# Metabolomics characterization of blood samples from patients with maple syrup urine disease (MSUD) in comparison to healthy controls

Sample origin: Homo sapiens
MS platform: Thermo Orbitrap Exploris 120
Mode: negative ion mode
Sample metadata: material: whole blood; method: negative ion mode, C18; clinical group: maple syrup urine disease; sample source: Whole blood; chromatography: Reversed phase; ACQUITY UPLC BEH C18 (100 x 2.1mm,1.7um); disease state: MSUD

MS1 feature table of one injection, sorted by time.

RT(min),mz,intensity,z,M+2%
0.43,160.0255,6.8e4,-,-
0.43,696.0122,5.8e4,-,-
0.43,318.0946,4.4e4,-,-
0.44,232.9395,6.4e5,-,-
0.44,389.0508,6.4e5,1,5
0.44,338.0666,5.3e5,-,-
0.44,436.9562,4.6e5,-,-
0.44,295.8936,3.7e5,-,-
0.44,579.0272,3.4e5,1,-
0.44,215.9367,3.3e5,-,-
0.44,270.9145,2.5e5,-,-
0.44,372.9847,2.4e5,-,-
0.44,112.9373,2.2e5,-,-
0.44,88.9880,1.6e5,-,-
0.44,261.0729,1.5e5,-,-
0.44,247.0572,1.5e5,-,-
0.44,524.9821,1.4e5,-,-
0.44,457.6030,1.3e5,-,-
0.44,246.9552,1.1e5,-,-
0.44,144.9599,1.0e5,-,-
0.44,138.9707,9.4e4,-,-
0.44,640.0916,7.9e4,-,-
0.44,389.9532,6.5e4,-,-
0.44,273.0031,5.3e4,-,-
0.44,267.9596,5.2e4,-,-
0.44,354.0612,4.9e5,1,-
0.44,405.9481,4.8e5,-,-
0.44,445.9683,3.1e5,-,-
0.44,369.8940,2.9e5,-,-
0.44,98.9559,2.0e5,-,-
0.44,210.0285,2.0e5,-,-
0.44,482.9613,1.3e5,-,-
0.44,444.9706,9.2e4,-,-
0.44,296.8200,8.0e4,-,-
0.44,452.9608,7.8e4,-,-
0.44,426.9977,7.1e4,-,-
0.44,463.9534,6.6e4,-,-
0.44,103.0037,5.5e4,-,-
0.44,447.9261,5.4e4,-,-
0.44,98.9643,5.4e4,-,-
0.45,117.0193,5.9e5,-,-
0.45,517.9989,4.9e5,-,-
0.45,508.9870,4.4e5,-,-
0.45,284.9688,2.5e5,-,-
0.45,494.9713,2.3e5,-,-
0.45,345.9634,2.1e5,-,-
0.45,427.0072,2.0e5,-,-
0.45,479.9487,1.7e5,-,-
0.45,578.0203,1.5e5,-,-
0.45,212.9105,1.3e5,-,-
0.45,517.0013,1.3e5,-,-
0.45,287.9217,9.2e4,-,-
0.45,435.9534,8.4e4,-,-
0.45,499.0286,8.3e4,-,-
0.45,289.9955,7.4e4,-,-
0.45,526.9974,6.0e4,-,-
0.45,356.9905,4.3e5,-,-
0.45,362.9289,3.2e5,-,-
0.45,444.9801,3.2e5,-,-
0.45,319.0437,3.1e5,-,-
0.45,166.9937,1.6e5,-,-
0.45,615.9767,1.4e5,-,-
0.45,359.0055,1.4e5,-,-
0.45,489.0418,1.2e5,-,-
0.45,445.0153,7.0e4,-,-
0.46,326.9889,7.3e5,-,-
0.46,173.0091,5.5e5,-,-
0.46,154.8687,4.6e5,-,-
0.46,157.8626,3.8e5,-,-
0.46,436.9658,3.3e5,-,-
0.46,284.9783,2.5e5,-,-
0.46,543.9553,2.5e5,-,-
0.46,417.0205,2.0e5,-,-
0.46,569.0084,1.4e5,-,-
0.46,378.0160,1.3e5,-,-
0.46,567.0636,1.1e5,-,-
0.46,98.9668,8.8e4,-,-
0.46,197.8950,6.9e5,-,-
0.46,156.9904,6.3e5,-,-
0.46,286.9266,5.8e5,-,-
0.46,138.8901,5.2e5,-,-
0.46,120.0316,4.9e5,-,-
0.46,343.9949,4.3e5,-,-
0.46,140.0118,4.1e5,-,-
0.46,244.0228,3.8e5,-,-
0.46,192.0231,3.7e5,-,-
0.46,71.0138,3.6e5,-,-
0.46,210.9105,3.5e5,-,-
0.46,175.0248,3.5e5,-,-
0.46,349.0541,3.1e5,-,-
0.46,358.9477,2.8e5,-,-
0.46,300.0491,2.8e5,-,-
0.46,179.8921,2.8e5,-,-
0.46,75.0088,2.7e5,-,-
0.46,98.9738,2.6e5,-,-
0.46,210.9313,2.6e5,-,-
0.46,209.0303,2.2e5,-,-
0.46,145.0143,2.2e5,-,-
0.46,230.0072,2.1e5,-,-
0.46,402.9950,2.1e5,-,-
